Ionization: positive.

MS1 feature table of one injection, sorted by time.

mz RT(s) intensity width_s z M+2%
702.551 922 7.2e1 5 - -
493.453 922 6.6e1 31 - -
501.400 922 5.6e1 6 - -
539.531 922 5.3e1 6 - -
790.593 922 5.1e1 10 - -
676.661 922 4.5e1 12 - -
751.504 922 3.6e1 4 - -
555.578 922 3.4e1 5 - -
243.886 923 1.2e2 66 - -
550.533 923 1.1e2 17 - -
584.489 923 9.9e1 15 - -
702.537 923 8.3e1 8 - -
634.626 923 6.8e1 13 - -
479.429 923 6.5e1 10 - -
469.443 923 6.3e1 5 - -
575.422 923 4.7e1 2 - -
581.583 923 4.5e1 7 - -
488.417 923 4.3e1 2 - -
377.319 923 3.7e1 8 - -
596.516 923 3.6e1 5 - -
546.499 923 1.1e2 13 - -
452.405 923 1.1e2 12 - -
563.539 923 6.7e1 7 - -
587.515 923 6.2e1 3 - -
617.595 923 3.6e1 4 - -
351.274 923 3.2e1 4 - -
497.480 924 7.5e1 7 - -
419.337 924 6.4e1 11 - -
514.433 924 4.7e1 7 - -
555.457 924 4.7e1 7 - -
747.568 924 3.6e1 4 - -
834.619 924 3.1e1 3 - -
594.590 924 9.0e1 5 - -
533.480 924 7.5e1 4 - -
487.381 924 6.8e1 4 - -
286.910 924 4.9e1 4 - -
411.359 924 4.8e1 7 - -
174.969 924 4.7e1 5 - -
626.550 924 4.5e1 5 - -
398.364 924 3.3e1 3 - -
678.258 924 3.1e1 7 - -
270.283 924 3.1e1 4 - -
444.352 924 3.1e1 5 - -
558.500 925 7.6e1 17 - -
600.461 925 6.2e1 7 - -
591.567 925 6.2e1 4 - -
601.519 925 6.0e1 3 - -
146.984 925 5.6e1 27 - -
553.545 925 4.9e1 12 - -
185.991 925 3.6e1 6 - -
445.333 925 7.6e1 9 - -
561.517 925 6.8e1 9 - -
557.465 925 5.7e1 6 - -
674.656 925 5.2e1 7 - -
149.025 925 4.9e1 18 - -
660.647 925 4.4e1 9 - -
688.543 925 4.4e1 3 - -
407.340 925 3.7e1 8 - -
530.467 926 8.9e1 30 - -
606.600 926 8.9e1 8 - -
436.378 926 7.9e1 4 - -
490.432 926 7.5e1 10 - -
554.462 926 7.3e1 7 - -
551.523 926 7.1e1 6 - -
511.501 926 6.8e1 10 - -
585.494 926 6.1e1 6 - -
659.519 926 5.6e1 12 - -
394.349 926 4.7e1 8 - -
486.401 926 3.9e1 4 - -
566.568 926 1.0e2 12 - -
549.516 926 9.4e1 12 - -
746.579 926 6.3e1 5 - -
391.301 926 6.2e1 5 - -
505.457 926 6.0e1 11 - -
451.384 926 5.8e1 5 - -
502.434 926 5.3e1 7 - -
616.584 926 5.2e1 4 - -
409.357 926 4.6e1 6 - -
584.502 927 9.7e1 4 - -
521.488 927 9.0e1 6 - -
620.605 927 8.7e1 4 - -
505.449 927 7.0e1 17 - -
571.474 927 6.7e1 4 - -
357.263 927 5.6e1 17 - -
425.375 927 4.8e1 13 - -
286.905 927 4.8e1 4 - -
619.599 927 4.6e1 7 - -
678.678 927 3.8e1 4 - -
256.917 927 3.3e1 7 - -
493.456 927 8.0e1 5 - -
499.509 927 3.5e1 4 - -
529.435 928 7.5e1 5 - -
527.441 928 6.8e1 8 - -
142.994 928 5.6e1 4 - -
581.574 928 4.7e1 4 - -
399.306 928 4.4e1 4 - -
302.902 928 4.1e1 4 - -
485.490 928 3.5e1 5 - -
702.543 928 9.0e1 4 - -
457.349 928 5.0e1 10 - -
